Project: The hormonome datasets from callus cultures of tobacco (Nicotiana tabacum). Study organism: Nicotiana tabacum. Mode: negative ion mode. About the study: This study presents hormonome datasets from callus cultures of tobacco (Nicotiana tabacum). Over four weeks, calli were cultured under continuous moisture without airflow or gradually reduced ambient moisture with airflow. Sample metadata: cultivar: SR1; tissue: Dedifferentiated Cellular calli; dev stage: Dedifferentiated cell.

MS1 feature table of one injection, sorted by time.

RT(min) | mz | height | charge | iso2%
13.71 | 269.005 | 1.4e3 | - | -
13.73 | 262.988 | 9.2e3 | - | -
13.76 | 268.998 | 1.9e3 | - | -
13.76 | 269.129 | 1.9e3 | - | -
13.77 | 269.025 | 9.4e2 | - | -
13.78 | 263.096 | 4.9e4 | - | -
13.78 | 269.150 | 4.2e3 | - | -
13.85 | 263.140 | 1.7e3 | - | -
13.87 | 269.082 | 2.7e4 | - | -
13.88 | 263.035 | 9.6e2 | - | -
13.89 | 262.993 | 1.4e3 | - | -
13.92 | 269.123 | 1.9e3 | - | -
13.98 | 269.139 | 1.9e6 | - | -
13.98 | 263.095 | 2.5e4 | - | -
13.98 | 263.150 | 9.1e3 | - | -
13.98 | 263.165 | 5.2e3 | - | -
14.02 | 263.105 | 5.5e3 | - | -
14.03 | 269.067 | 1.6e3 | - | -
14.07 | 262.993 | 1.3e3 | - | -
14.07 | 263.041 | 2.3e3 | - | -
14.08 | 269.249 | 1.7e3 | - | -
14.09 | 268.999 | 1.0e4 | - | -
14.11 | 269.067 | 1.7e3 | - | -
14.13 | 269.082 | 2.3e3 | - | -
14.14 | 269.249 | 1.4e3 | - | -
14.15 | 263.086 | 2.3e3 | - | -
14.15 | 269.005 | 1.4e3 | - | -
14.19 | 269.114 | 1.1e3 | - | -
14.19 | 262.992 | 1.9e3 | - | -
14.26 | 269.176 | 1.3e5 | - | -
14.30 | 269.130 | 3.2e3 | - | -
14.31 | 269.005 | 1.4e3 | - | -
14.32 | 268.998 | 1.4e3 | - | -
14.33 | 269.248 | 1.2e3 | - | -
14.35 | 263.113 | 2.6e3 | - | -
14.35 | 263.035 | 1.4e3 | - | -
14.35 | 263.069 | 1.2e3 | - | -
14.37 | 269.017 | 1.6e3 | - | -
14.41 | 269.249 | 1.3e3 | - | -
14.44 | 269.076 | 1.8e3 | - | -
14.44 | 263.006 | 2.8e4 | - | -
14.47 | 263.140 | 3.3e3 | - | -
14.47 | 263.035 | 9.2e2 | - | -
14.48 | 268.999 | 1.7e3 | - | -
14.48 | 263.105 | 2.7e3 | - | -
14.55 | 209.100 | 9.2e2 | - | -
14.57 | 214.003 | 1.8e3 | - | -
14.57 | 214.063 | 1.7e3 | - | -
14.58 | 208.940 | 1.8e3 | - | -
14.60 | 209.101 | 1.2e3 | - | -
14.63 | 214.117 | 1.2e5 | - | -
14.63 | 209.013 | 1.3e3 | - | -
14.70 | 214.145 | 2.8e5 | - | -
14.71 | 209.082 | 2.6e4 | - | -
14.72 | 214.088 | 4.7e3 | - | -
14.76 | 214.063 | 1.7e3 | - | -
14.78 | 214.109 | 4.2e3 | - | -
14.87 | 214.150 | 3.3e3 | - | -
14.88 | 214.080 | 7.2e2 | - | -
14.91 | 209.067 | 1.1e4 | - | -
14.91 | 209.101 | 8.8e3 | - | -
14.93 | 214.063 | 1.4e3 | - | -
14.98 | 214.044 | 1.2e3 | - | -
14.99 | 214.072 | 1.2e3 | - | -
15.00 | 214.063 | 1.5e3 | - | -
15.00 | 209.013 | 1.5e3 | - | -
15.00 | 214.003 | 1.8e3 | - | -
15.03 | 209.030 | 8.8e2 | - | -
15.05 | 209.057 | 1.9e3 | - | -
15.06 | 214.003 | 1.6e3 | - | -
15.06 | 209.101 | 8.1e2 | - | -
15.11 | 209.082 | 3.7e4 | - | -
15.12 | 214.109 | 1.3e3 | - | -
15.14 | 214.072 | 8.9e2 | - | -
15.17 | 214.117 | 7.1e4 | - | -
15.18 | 209.013 | 1.4e3 | - | -
15.20 | 214.149 | 1.5e6 | - | -
15.24 | 209.119 | 1.5e5 | - | -
15.29 | 208.985 | 1.8e3 | - | -
15.32 | 209.013 | 1.6e3 | - | -
15.40 | 209.101 | 1.1e3 | - | -
15.41 | 209.030 | 1.0e3 | - | -
15.43 | 214.088 | 1.2e5 | - | -
15.44 | 214.150 | 5.1e4 | - | -
15.47 | 209.101 | 1.5e3 | - | -
15.52 | 209.020 | 8.0e2 | - | -
15.54 | 209.030 | 9.7e2 | - | -
15.56 | 214.145 | 1.1e3 | - | -
15.57 | 209.013 | 1.7e3 | - | -
15.60 | 209.155 | 2.6e3 | - | -
15.63 | 209.030 | 1.0e3 | - | -
15.64 | 209.058 | 2.9e3 | - | -
15.68 | 214.063 | 1.6e3 | - | -
15.68 | 214.154 | 1.1e3 | - | -
15.68 | 214.109 | 8.8e2 | - | -
15.72 | 209.005 | 6.4e3 | - | -
15.73 | 209.082 | 1.9e4 | - | -
15.78 | 214.154 | 1.0e3 | - | -
15.79 | 209.013 | 1.4e3 | - | -
15.80 | 208.984 | 1.6e3 | - | -
